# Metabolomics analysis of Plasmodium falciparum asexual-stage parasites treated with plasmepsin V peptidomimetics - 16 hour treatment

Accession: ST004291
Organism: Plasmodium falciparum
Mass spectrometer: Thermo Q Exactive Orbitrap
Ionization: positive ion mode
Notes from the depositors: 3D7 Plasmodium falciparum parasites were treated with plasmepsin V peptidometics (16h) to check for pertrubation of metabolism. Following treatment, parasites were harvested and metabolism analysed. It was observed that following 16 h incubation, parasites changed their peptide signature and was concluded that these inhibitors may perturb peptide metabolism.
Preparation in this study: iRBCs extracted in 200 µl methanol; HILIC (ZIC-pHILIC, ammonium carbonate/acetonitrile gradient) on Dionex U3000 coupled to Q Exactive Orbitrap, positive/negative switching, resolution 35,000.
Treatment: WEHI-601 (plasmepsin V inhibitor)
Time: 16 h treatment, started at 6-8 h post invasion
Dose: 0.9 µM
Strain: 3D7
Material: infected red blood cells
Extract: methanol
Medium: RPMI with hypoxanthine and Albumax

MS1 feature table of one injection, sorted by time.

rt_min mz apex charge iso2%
29.76 340.203 3.8e4 - -
29.83 801.812 5.0e4 - -
29.91 612.835 5.9e4 - -
29.94 227.199 5.3e4 - -
29.96 185.042 3.9e4 - -
29.97 748.328 4.9e4 - -
29.99 664.347 3.7e4 2 -
30.04 1116.737 3.9e4 - -
30.04 938.274 3.8e4 - -
30.05 844.774 3.6e4 - -
30.07 815.695 4.2e4 - -
30.07 173.080 3.9e4 - -
30.15 453.410 5.5e4 - -
30.15 435.855 4.0e4 - -
30.18 475.873 4.9e4 - -
30.18 317.172 4.8e4 - -
30.18 362.742 4.7e4 - -
30.20 759.820 4.4e4 - -
30.20 340.191 4.0e4 - -
30.20 633.347 4.0e4 - -
30.22 623.827 4.5e4 - -
30.23 874.301 5.2e4 - -
30.25 539.846 4.7e4 - -
30.30 706.338 4.8e4 - -
30.33 435.854 4.3e4 - -
30.36 495.882 6.0e4 - -
30.36 696.817 5.0e4 - -
30.36 294.206 4.3e4 - -
30.38 195.065 4.4e4 - -
30.38 499.827 3.8e4 - -
30.43 969.272 4.3e4 - -
30.47 559.855 7.3e4 - -
30.47 698.790 5.1e4 - -
30.47 1200.714 4.8e4 - -
30.49 885.292 5.4e4 - -
30.49 352.754 4.4e4 - -
30.51 843.300 7.0e4 - -
30.52 198.127 1.7e5 - -
30.52 227.151 4.7e4 - -
30.54 1116.734 6.2e4 - -
30.57 760.790 3.9e4 - -
30.59 1011.766 4.0e4 - -
30.60 227.199 5.0e4 - -
30.60 698.542 4.1e4 - -
30.62 163.075 4.5e4 - -
30.62 464.835 4.1e4 - -
30.62 675.338 4.0e4 2 -
30.65 528.855 3.8e4 - -
30.67 1242.702 4.0e4 - -
30.68 1041.765 6.5e4 - -
30.68 927.782 4.0e4 - -
30.70 132.964 3.8e4 - -
30.72 1032.749 4.7e4 - -
30.75 173.080 3.8e4 - -
30.75 686.328 3.6e4 - -
30.77 280.162 4.4e4 - -
30.78 874.301 3.8e4 - -
30.81 1001.746 4.3e4 - -
30.83 801.310 5.9e4 - -
30.85 304.248 4.7e4 - -
30.86 759.318 6.5e4 - -
30.88 1262.708 5.7e4 - -
30.89 1242.702 4.4e4 - -
30.89 854.290 4.0e4 - -
30.93 339.768 3.6e4 - -
30.94 227.199 4.9e4 - -
30.94 173.080 4.0e4 - -
30.94 706.840 3.6e4 - -
30.96 453.276 5.9e4 - -
30.96 1011.264 4.2e4 - -
30.98 453.409 5.7e4 - -
30.98 1053.254 4.0e4 - -
31.01 343.305 6.3e4 - -
31.02 1125.744 4.0e4 - -
31.06 696.817 6.2e4 - -
31.06 614.809 5.4e4 - -
31.06 623.828 3.8e4 - -
31.07 790.319 5.6e4 - -
31.07 717.328 5.1e4 - -
31.07 528.854 4.7e4 - -
31.07 340.293 4.4e4 - -
31.12 1242.705 5.2e4 - -
31.12 342.265 4.6e4 - -
31.12 675.337 4.2e4 - -
31.14 537.874 1.1e5 - -
31.14 212.033 4.7e4 - -
31.14 226.180 4.7e4 - -
31.14 340.203 4.6e4 - -
31.14 686.329 4.1e4 - -
31.14 163.133 4.1e4 - -
31.14 453.449 3.9e4 - -
31.15 251.164 7.0e4 - -
31.15 506.873 6.2e4 - -
31.15 340.328 4.8e4 - -
31.15 801.310 4.6e4 - -
31.15 475.873 4.5e4 - -
31.15 196.105 4.2e4 - -
31.15 917.763 4.0e4 - -
31.15 227.213 3.8e4 - -
31.15 185.042 3.6e4 - -
31.18 121.072 3.7e4 - -
31.23 453.276 6.3e4 - -
31.23 227.151 5.0e4 - -
31.23 706.838 3.7e4 - -
31.25 539.847 5.2e4 - -
31.25 464.835 4.3e4 - -
31.25 1000.275 4.3e4 - -
31.25 782.773 4.1e4 - -
31.26 340.293 4.1e4 - -
31.28 340.191 4.5e4 - -
31.28 1262.708 4.4e4 - -
31.28 227.139 4.0e4 - -
31.34 592.800 9.3e4 - -
31.34 1012.736 4.0e4 - -
31.39 790.319 4.3e4 - -
31.39 340.328 4.1e4 - -
31.39 128.971 3.6e4 - -
31.44 128.963 4.0e4 - -
31.47 1032.751 5.1e4 - -
31.50 317.172 4.7e4 - -
31.50 444.873 4.4e4 - -
31.50 517.865 4.2e4 - -
31.54 780.798 4.9e4 - -
31.54 854.292 4.4e4 - -
31.55 495.882 6.2e4 - -
31.55 581.837 5.4e4 - -
31.55 864.784 4.5e4 - -
31.55 874.300 4.1e4 - -
31.55 227.212 3.8e4 - -
31.59 1147.729 4.2e4 - -
31.60 539.847 4.6e4 - -
31.62 707.808 3.6e4 - -
31.63 875.775 3.7e4 - -
31.65 1116.732 4.8e4 - -
31.67 1096.719 3.9e4 - -
31.67 940.776 3.6e4 - -
31.68 227.199 4.8e4 - -
31.68 475.873 4.0e4 - -
31.73 340.192 4.4e4 - -
31.73 227.139 3.9e4 - -
31.73 644.337 3.8e4 - -
31.75 664.347 4.3e4 - -
31.84 340.327 4.8e4 - -
31.84 340.179 4.5e4 - -
31.84 128.970 4.4e4 - -
31.86 318.756 4.4e4 - -
31.87 251.164 6.7e4 - -
31.87 173.080 4.1e4 - -
31.89 937.774 9.1e4 - -
